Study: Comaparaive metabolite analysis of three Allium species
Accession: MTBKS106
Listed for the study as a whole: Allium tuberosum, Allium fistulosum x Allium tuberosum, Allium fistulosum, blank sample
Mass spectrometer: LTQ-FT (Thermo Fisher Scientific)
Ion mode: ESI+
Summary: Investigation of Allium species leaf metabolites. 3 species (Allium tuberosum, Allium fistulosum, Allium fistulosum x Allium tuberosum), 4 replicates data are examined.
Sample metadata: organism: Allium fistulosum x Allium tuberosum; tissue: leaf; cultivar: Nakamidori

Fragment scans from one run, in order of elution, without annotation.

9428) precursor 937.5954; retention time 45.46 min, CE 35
peak;m/z;Rel. Int.
1;347.1805;3
2;405.1285;3
3;497.4163;6
4;519.4027;5
5;659.4009;87
6;660.4423;9
7;681.4101;100
8;682.5473;12
9;775.5095;10

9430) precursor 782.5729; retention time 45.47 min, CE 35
peak;m/z;Rel. Int.
1;404.8448;5
2;497.4023;3
3;502.3113;100
4;503.6086;6
5;520.3434;60
6;582.4879;3
7;589.6138;13
8;599.5613;7
9;641.4295;14
10;709.5902;10

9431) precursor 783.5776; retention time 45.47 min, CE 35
peak;m/z;Rel. Int.
1;442.6882;8
2;479.1184;4
3;502.2865;100
4;503.3452;17
5;520.2949;49
6;521.4528;10
7;599.7353;9
8;600.3448;6
9;747.2952;2

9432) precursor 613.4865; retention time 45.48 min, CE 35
peak;m/z;Rel. Int.
1;241.1918;5
2;333.3401;8
3;335.4072;10
4;337.3348;8
5;341.3224;5
6;365.2740;5
7;397.3310;5
8;449.3909;6
9;475.3375;7
10;487.5086;5
11;489.2845;13
12;503.4372;26
13;515.3960;7
14;517.3947;5
15;521.4752;37
16;529.4437;9
17;539.4653;30
18;543.4907;8
19;557.4748;9
20;559.4576;6
21;577.5477;8
22;595.4824;100

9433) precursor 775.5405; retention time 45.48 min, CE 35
peak;m/z;Rel. Int.
1;404.9712;6
2;496.9985;3
3;503.4421;3
4;531.5352;3
5;595.5318;6
6;603.5873;5
7;611.6087;6
8;613.4670;100
9;615.2121;6
10;623.6412;5
11;631.0527;5
12;636.0372;5
13;637.4334;8
14;655.4282;3
15;691.0828;3
16;697.5215;4
17;700.9871;3
18;703.4696;6
19;721.4440;21
20;739.4457;32
21;757.3763;44
22;759.0817;4

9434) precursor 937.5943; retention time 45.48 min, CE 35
peak;m/z;Rel. Int.
1;347.0840;3
2;405.2909;3
3;497.2854;8
4;519.3722;9
5;659.3452;84
6;660.3923;7
7;681.3950;100
8;682.4025;11
9;774.7785;2
10;775.4946;13
11;856.3454;2

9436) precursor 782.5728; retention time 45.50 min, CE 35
peak;m/z;Rel. Int.
1;257.0349;2
2;469.9996;3
3;502.4199;100
4;504.3952;3
5;520.2437;44
6;599.7104;3
7;630.3524;4
8;723.3748;4
9;728.4578;5
10;750.9408;15
11;763.6836;8

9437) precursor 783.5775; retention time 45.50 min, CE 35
peak;m/z;Rel. Int.
1;385.2187;8
2;444.3623;3
3;502.4659;86
4;503.7053;8
5;520.2982;100
6;521.2402;5
7;599.3011;9
8;640.9805;15
9;671.4991;6
10;746.4471;7
11;763.9396;2

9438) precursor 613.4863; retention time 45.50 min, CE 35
peak;m/z;Rel. Int.
1;261.1108;5
2;311.3677;5
3;323.2866;5
4;333.2131;6
5;335.3209;12
6;337.3592;7
7;355.3877;5
8;369.3586;6
9;475.4241;6
10;477.3833;5
11;489.3743;11
12;503.3441;25
13;515.4003;6
14;517.4344;8
15;521.4989;43
16;529.4655;6
17;539.4608;33
18;543.3535;10
19;555.4982;6
20;557.4750;10
21;577.4329;10
22;595.3784;100

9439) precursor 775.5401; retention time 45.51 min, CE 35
peak;m/z;Rel. Int.
1;335.0454;3
2;351.2218;4
3;369.3069;3
4;449.3890;3
5;461.3210;7
6;486.9901;5
7;531.4451;3
8;609.5515;3
9;611.2918;8
10;613.4835;100
11;631.2798;4
12;635.6394;3
13;637.7563;4
14;645.5029;3
15;655.2864;4
16;697.4576;9
17;701.9035;4
18;703.6590;10
19;721.3738;20
20;732.4546;3
21;739.4505;18
22;757.4159;31

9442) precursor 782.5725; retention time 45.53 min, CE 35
peak;m/z;Rel. Int.
1;313.3280;2
2;334.3138;5
3;443.2020;6
4;477.4824;20
5;499.1235;10
6;502.3394;100
7;520.2939;56
8;599.4250;28
9;641.8740;4
10;720.5547;16
11;723.4303;2
12;763.0549;19

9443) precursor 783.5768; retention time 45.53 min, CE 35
peak;m/z;Rel. Int.
1;439.8476;6
2;443.2282;7
3;502.3875;100
4;503.2657;12
5;520.3467;93
6;521.1801;32
7;599.6487;8
8;600.6556;3
9;641.5139;10
10;708.4495;7

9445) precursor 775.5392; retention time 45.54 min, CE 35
peak;m/z;Rel. Int.
1;335.3719;7
2;387.3331;5
3;405.1112;4
4;425.4039;3
5;461.3665;4
6;477.1859;3
7;479.2020;3
8;497.2964;4
9;519.2802;3
10;571.2855;3
11;609.1387;3
12;613.5599;100
13;615.6179;3
14;647.5137;3
15;679.4589;8
16;697.2626;9
17;701.8663;3
18;703.5394;4
19;721.5058;12
20;739.5413;20
21;744.0861;3
22;757.3826;46

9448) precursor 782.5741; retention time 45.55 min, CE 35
peak;m/z;Rel. Int.
1;484.9796;4
2;502.4542;20
3;520.2570;100
4;554.0483;12
5;599.4237;35
6;613.1658;9
7;620.4339;17
8;627.5109;17
9;642.2726;4

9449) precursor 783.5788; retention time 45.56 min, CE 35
peak;m/z;Rel. Int.
1;404.2220;3
2;472.8893;3
3;477.1579;15
4;478.0601;8
5;502.3722;100
6;503.2845;5
7;520.2465;50
8;521.4864;7
9;557.4117;4
10;587.2090;3
11;599.4323;3
12;653.4200;4
13;764.9874;13

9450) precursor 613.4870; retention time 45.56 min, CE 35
peak;m/z;Rel. Int.
1;241.2048;5
2;261.2624;5
3;329.3857;4
4;333.1948;7
5;335.3381;13
6;337.3784;14
7;351.3651;5
8;411.4331;5
9;447.4153;5
10;451.3945;4
11;475.3386;7
12;489.1927;11
13;503.4484;23
14;515.4206;5
15;517.4383;6
16;521.4377;53
17;529.4333;7
18;539.4550;27
19;543.4055;9
20;557.4006;7
21;577.2726;5
22;595.4236;100

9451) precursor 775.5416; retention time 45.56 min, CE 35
peak;m/z;Rel. Int.
1;243.2574;2
2;335.2830;3
3;351.3281;3
4;461.3644;4
5;479.2721;4
6;497.2714;3
7;539.7152;2
8;595.4582;4
9;611.4246;5
10;613.6074;100
11;625.4834;4
12;634.4559;2
13;637.5453;7
14;645.4437;9
15;655.2490;3
16;679.5554;3
17;697.4092;3
18;701.7651;7
19;703.6567;7
20;721.6855;14
21;739.3776;25
22;757.2852;43

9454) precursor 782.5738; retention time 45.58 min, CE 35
peak;m/z;Rel. Int.
1;441.9656;24
2;443.1990;6
3;446.3174;6
4;477.4307;38
5;502.2677;100
6;520.4537;70
7;553.7751;22
8;591.1973;4
9;616.2872;4
10;641.6141;21

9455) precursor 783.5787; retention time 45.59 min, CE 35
peak;m/z;Rel. Int.
1;443.7126;10
2;502.3840;100
3;503.3846;16
4;520.2186;60
5;521.2974;21
6;531.3454;10
7;599.4255;13
8;630.5056;17
9;764.1208;2

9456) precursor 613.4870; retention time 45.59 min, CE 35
peak;m/z;Rel. Int.
1;241.2440;6
2;315.3787;5
3;317.3715;5
4;333.3496;6
5;335.3119;15
6;355.4252;8
7;369.3148;4
8;397.2954;5
9;443.3183;5
10;475.4356;7
11;489.3382;8
12;491.2303;4
13;503.3522;19
14;517.4819;6
15;521.5081;52
16;529.4549;8
17;531.4634;5
18;539.4496;25
19;543.5181;7
20;557.5482;10
21;577.4809;8
22;595.4615;100

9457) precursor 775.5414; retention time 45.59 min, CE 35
peak;m/z;Rel. Int.
1;369.3021;4
2;387.1664;3
3;405.2339;5
4;461.3701;2
5;473.1953;2
6;477.3632;3
7;479.2163;3
8;497.4171;3
9;595.5525;4
10;611.3602;4
11;613.4903;100
12;625.4999;4
13;637.4064;5
14;645.4177;3
15;655.3185;5
16;685.4760;3
17;697.4969;5
18;701.8682;4
19;703.6569;3
20;721.3392;10
21;739.4200;22
22;757.3690;39

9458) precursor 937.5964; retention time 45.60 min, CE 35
peak;m/z;Rel. Int.
1;405.0564;3
2;497.3597;5
3;519.4840;7
4;659.3608;61
5;660.2875;6
6;681.3516;100
7;682.4406;14
8;775.4576;13
9;776.6608;2

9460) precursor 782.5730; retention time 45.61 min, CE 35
peak;m/z;Rel. Int.
1;399.1346;17
2;477.4014;24
3;502.5663;100
4;520.2684;48
5;547.0505;8
6;598.9528;8
7;739.3024;8

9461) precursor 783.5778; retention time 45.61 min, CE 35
peak;m/z;Rel. Int.
1;502.3914;100
2;503.3666;8
3;520.4720;81
4;521.4765;10
5;599.6451;4
6;625.2111;7
7;641.1589;3
8;695.5059;9
9;737.4167;5

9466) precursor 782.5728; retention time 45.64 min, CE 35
peak;m/z;Rel. Int.
1;443.5240;15
2;502.3572;89
3;520.3799;100
4;599.2748;9
5;606.4319;8
6;636.0472;7
7;722.2842;6
8;764.3336;25

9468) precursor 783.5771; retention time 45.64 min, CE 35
peak;m/z;Rel. Int.
1;319.2631;4
2;419.0583;4
3;428.1308;5
4;500.1954;11
5;502.3848;100
6;503.3279;17
7;519.6277;3
8;520.4777;98
9;521.4360;19
10;543.7322;3
11;599.3128;10
12;641.7133;9
13;709.0617;5
14;764.3991;9

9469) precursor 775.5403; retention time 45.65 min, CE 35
peak;m/z;Rel. Int.
1;335.3459;5
2;369.2770;6
3;405.4244;4
4;443.1641;2
5;461.3465;4
6;478.9279;3
7;495.3970;2
8;595.4492;3
9;611.4649;5
10;613.5004;100
11;639.7446;2
12;679.4037;3
13;683.2928;2
14;697.5693;5
15;701.7570;3
16;703.4861;9
17;721.3287;8
18;739.3578;21
19;757.3485;27

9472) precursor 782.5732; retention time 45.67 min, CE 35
peak;m/z;Rel. Int.
1;292.1546;5
2;502.3937;100
3;520.2851;68
4;532.1238;14
5;599.4311;9
6;750.3403;10

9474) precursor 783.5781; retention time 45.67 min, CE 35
peak;m/z;Rel. Int.
1;467.5664;16
2;502.3986;100
3;503.3713;16
4;520.3303;83
5;521.2534;14
6;593.1245;3
7;599.3699;11
8;600.4315;12
9;652.6839;4
10;768.0065;23

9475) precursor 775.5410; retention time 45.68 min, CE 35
peak;m/z;Rel. Int.
1;351.1798;4
2;369.2393;4
3;387.2748;2
4;405.3897;3
5;479.4286;3
6;503.3822;2
7;595.2089;2
8;611.5565;5
9;613.5748;100
10;625.5413;2
11;645.5095;4
12;655.6137;3
13;679.2886;4
14;685.5018;2
15;697.3115;5
16;701.8134;3
17;703.5416;5
18;721.4347;11
19;739.5513;17
20;756.9802;5
21;757.5873;20

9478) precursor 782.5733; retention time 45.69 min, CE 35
peak;m/z;Rel. Int.
1;232.5080;11
2;301.5874;11
3;502.2873;94
4;520.4105;100
5;599.1151;12

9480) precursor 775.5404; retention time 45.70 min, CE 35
peak;m/z;Rel. Int.
1;335.4020;3
2;399.4762;3
3;431.4922;3
4;519.3205;3
5;611.4763;6
6;613.4436;100
7;655.4830;3
8;679.3614;2
9;683.3021;3
10;697.4294;4
11;702.0147;2
12;703.6965;4
13;721.5001;10
14;739.3398;12
15;757.4192;13

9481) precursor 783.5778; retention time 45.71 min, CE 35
peak;m/z;Rel. Int.
1;443.3883;15
2;502.4488;100
3;503.5753;4
4;520.2913;54
5;521.2685;28
6;583.6558;2
7;599.4869;3
8;611.4036;7
9;641.4459;6
10;646.2122;5
11;701.7231;8
12;764.5861;12
13;765.4097;3

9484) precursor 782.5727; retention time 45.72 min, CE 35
peak;m/z;Rel. Int.
1;277.1688;4
2;405.0037;3
3;502.3277;100
4;520.2487;35
5;520.8987;3
6;552.5550;3
7;599.4416;15
8;641.7216;4
9;764.3005;11
10;767.0759;2

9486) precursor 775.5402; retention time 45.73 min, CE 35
peak;m/z;Rel. Int.
1;387.2224;3
2;443.4155;2
3;497.2771;4
4;554.8831;2
5;593.4124;2
6;595.5234;2
7;611.3696;3
8;613.5320;100
9;614.7614;2
10;631.4243;3
11;655.5123;3
12;663.5556;2
13;679.4932;7
14;683.3341;3
15;703.5668;11
16;721.6003;9
17;739.4863;14
18;757.2884;20

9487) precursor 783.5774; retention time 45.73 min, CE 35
peak;m/z;Rel. Int.
1;442.9667;10
2;477.4382;6
3;501.8622;16
4;502.4708;100
5;503.3912;12
6;520.3168;66
7;521.3283;11
8;576.0703;2
9;599.5965;16
10;600.6052;27
11;618.5341;4

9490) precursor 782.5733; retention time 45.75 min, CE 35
peak;m/z;Rel. Int.
1;502.4089;100
2;520.4204;32
3;599.4943;37
4;725.5255;11

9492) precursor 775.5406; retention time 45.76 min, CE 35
peak;m/z;Rel. Int.
1;335.3408;3
2;369.3203;2
3;503.4634;3
4;521.6320;4
5;593.8832;3
6;595.4649;3
7;611.4235;5
8;613.4501;100
9;667.3349;2
10;679.2773;2
11;701.9052;6
12;703.3761;4
13;721.4774;8
14;739.1047;6
15;739.8233;5
16;757.4941;22

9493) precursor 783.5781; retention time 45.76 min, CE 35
peak;m/z;Rel. Int.
1;501.1044;3
2;502.3196;100
3;503.4454;16
4;520.3705;39
5;521.3488;12
6;600.5482;7
7;764.8130;4

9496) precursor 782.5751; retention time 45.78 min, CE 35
peak;m/z;Rel. Int.
1;502.3408;100
2;520.3026;73
3;701.0511;14

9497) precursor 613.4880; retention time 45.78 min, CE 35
peak;m/z;Rel. Int.
1;241.3019;4
2;297.2514;4
3;333.3635;8
4;335.3593;11
5;337.4147;8
6;355.3719;5
7;447.3241;5
8;475.3657;6
9;489.4196;9
10;503.3642;26
11;515.4592;7
12;517.5092;6
13;521.4152;48
14;525.4397;4
15;529.4460;10
16;539.4053;27
17;543.4484;11
18;557.5522;6
19;559.6241;4
20;571.5374;5
21;577.4872;8
22;595.4364;100

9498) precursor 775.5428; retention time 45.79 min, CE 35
peak;m/z;Rel. Int.
1;353.1771;2
2;369.3238;2
3;461.3458;3
4;479.1274;4
5;486.0176;2
6;497.3222;2
7;593.8181;3
8;611.1787;3
9;613.4987;100
10;625.4089;3
11;637.5978;2
12;679.2795;4
13;697.4145;4
14;701.2812;3
15;701.9500;4
16;703.6793;3
17;721.4955;11
18;739.3548;13
19;756.5993;3
20;757.5197;26

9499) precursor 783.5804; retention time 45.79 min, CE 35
peak;m/z;Rel. Int.
1;442.7333;5
2;443.3848;19
3;502.3637;100
4;503.3003;12
5;520.2161;91
6;521.1579;27
7;592.6219;5
8;599.6045;9
9;600.3210;13
10;623.9987;7
11;765.0633;5

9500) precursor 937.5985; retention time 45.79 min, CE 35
peak;m/z;Rel. Int.
1;301.3384;3
2;313.3713;2
3;343.1350;3
4;347.1059;3
5;405.1083;4
6;461.5029;2
7;497.4008;7
8;519.3394;5
9;543.0989;2
10;659.3716;65
11;660.3463;5
12;677.3882;2
13;681.3660;100
14;682.4487;10
15;775.4589;13
16;856.4940;2

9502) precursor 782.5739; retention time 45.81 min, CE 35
peak;m/z;Rel. Int.
1;443.3713;7
2;446.3200;5
3;502.4532;100
4;520.5511;48
5;627.5590;16
6;764.2991;9
7;773.8126;4

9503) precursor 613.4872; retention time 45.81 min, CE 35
peak;m/z;Rel. Int.
1;323.3647;5
2;327.2328;5
3;335.3244;13
4;337.2105;11
5;341.3991;5
6;369.3726;5
7;429.3795;5
8;475.3128;8
9;485.3270;5
10;489.3825;13
11;503.4833;22
12;515.5029;6
13;517.3273;6
14;521.4725;50
15;529.3962;8
16;531.3781;5
17;539.5403;31
18;543.3812;9
19;557.5722;8
20;571.3391;5
21;577.6293;8
22;595.4544;100

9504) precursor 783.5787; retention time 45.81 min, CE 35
peak;m/z;Rel. Int.
1;443.2642;15
2;502.1942;93
3;502.8837;25
4;520.3924;100
5;521.4307;15
6;553.5956;12
7;589.4142;8
8;599.5473;8
9;600.5835;11

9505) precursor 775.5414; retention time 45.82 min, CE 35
peak;m/z;Rel. Int.
1;261.2398;2
2;365.3071;2
3;405.4424;3
4;479.2389;2
5;569.3398;2
6;595.3269;5
7;601.5491;3
8;611.6443;5
9;613.5162;100
10;637.4267;4
11;667.5889;3
12;679.4785;6
13;697.2672;6
14;703.6021;3
15;721.4837;7
16;739.3403;9
17;757.3444;29

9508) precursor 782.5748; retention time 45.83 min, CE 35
peak;m/z;Rel. Int.
1;404.1452;20
2;443.2644;6
3;477.4656;32
4;502.3741;100
5;520.3561;60
6;544.3515;20
7;599.4449;40
8;600.1049;23
9;737.0393;18
10;750.6252;9

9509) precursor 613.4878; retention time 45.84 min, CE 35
peak;m/z;Rel. Int.
1;241.2838;5
2;259.2049;4
3;317.3336;5
4;333.3384;8
5;335.3611;13
6;337.3566;8
7;355.3301;5
8;369.3362;5
9;383.3666;5
10;475.4193;7
11;489.3506;13
12;491.4243;4
13;503.5098;20
14;517.3798;7
15;521.4350;44
16;529.4285;6
17;539.5014;31
18;543.4113;6
19;557.4841;7
20;559.3380;5
21;577.5722;11
22;595.4604;100

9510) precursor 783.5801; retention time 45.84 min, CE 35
peak;m/z;Rel. Int.
1;347.2303;4
2;491.7382;2
3;502.3768;100
4;503.3759;35
5;520.3338;27
6;521.4316;6
7;599.4158;18
8;600.9681;5
9;634.3480;3
10;642.3154;3

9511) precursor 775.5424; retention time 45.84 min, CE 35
peak;m/z;Rel. Int.
1;479.5584;2
2;595.3979;3
3;611.3873;4
4;613.6013;100
5;635.5649;3
6;637.5421;8
7;645.3197;5
8;655.5441;2
9;679.5984;5
10;701.8920;7
11;703.3528;4
12;721.5860;12
13;739.3878;17
14;757.4356;15

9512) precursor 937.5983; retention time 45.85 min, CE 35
peak;m/z;Rel. Int.
1;405.1193;4
2;497.3776;6
3;498.5955;2
4;519.3016;8
5;613.3619;2
6;659.3660;58
7;660.3383;10
8;681.3605;100
9;682.4624;14
10;775.6138;10
11;856.4567;6

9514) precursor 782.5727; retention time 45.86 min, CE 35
peak;m/z;Rel. Int.
1;446.1737;7
2;486.5703;4
3;502.4573;100
4;520.1952;52
5;599.3031;10
6;641.0062;5
7;641.6594;9
8;744.8315;5

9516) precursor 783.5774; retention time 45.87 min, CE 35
peak;m/z;Rel. Int.
1;502.3054;81
2;503.2864;27
3;520.3578;100
4;521.4401;16
5;599.6602;18
6;600.7663;9
7;641.2326;3

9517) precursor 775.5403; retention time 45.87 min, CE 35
peak;m/z;Rel. Int.
1;347.3867;2
2;405.3965;3
3;491.3264;2
4;499.4875;4
5;507.6210;2
6;521.4413;5
7;595.5706;2
8;601.6223;3
9;611.7902;4
10;613.4871;100
11;631.4654;2
12;637.5408;3
13;647.3052;2
14;679.5145;4
15;703.5118;8
16;721.6169;6
17;739.4183;14
18;743.2200;3
19;757.2932;22

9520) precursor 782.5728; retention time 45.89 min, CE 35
peak;m/z;Rel. Int.
1;502.4021;100
2;520.2278;47
3;599.7654;20
4;610.4329;9
5;754.3688;8
6;760.4075;15

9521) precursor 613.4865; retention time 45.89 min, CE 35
peak;m/z;Rel. Int.
1;227.2785;4
2;261.2512;6
3;271.2667;5
4;333.2643;7
5;335.4169;6
6;337.2312;7
7;355.3171;5
8;475.3428;4
9;485.4231;5
10;489.5078;9
11;503.4379;19
12;515.4831;5
13;517.3284;7
14;521.5201;39
15;529.3722;9
16;531.5648;5
17;539.4930;22
18;543.4641;6
19;557.4465;11
20;559.5309;5
21;577.4500;5
22;595.4683;100

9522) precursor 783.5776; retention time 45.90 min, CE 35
peak;m/z;Rel. Int.
1;263.3103;4
2;502.2791;100
3;503.1242;26
4;520.3358;42
5;642.3990;6

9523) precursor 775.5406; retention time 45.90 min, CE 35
peak;m/z;Rel. Int.
1;445.5137;3
2;459.4273;3
3;461.4628;3
4;521.6014;2
5;531.5215;3
6;559.4453;3
7;571.7631;3
8;595.4844;3
9;611.2532;10
10;611.9361;3
11;613.6110;100
12;629.5436;3
13;645.4362;4
14;679.8608;4
15;697.2087;4
16;703.0916;6
17;721.4109;6
18;729.7235;3
19;739.3756;8
20;747.4571;5
21;753.4561;2
22;757.5623;20
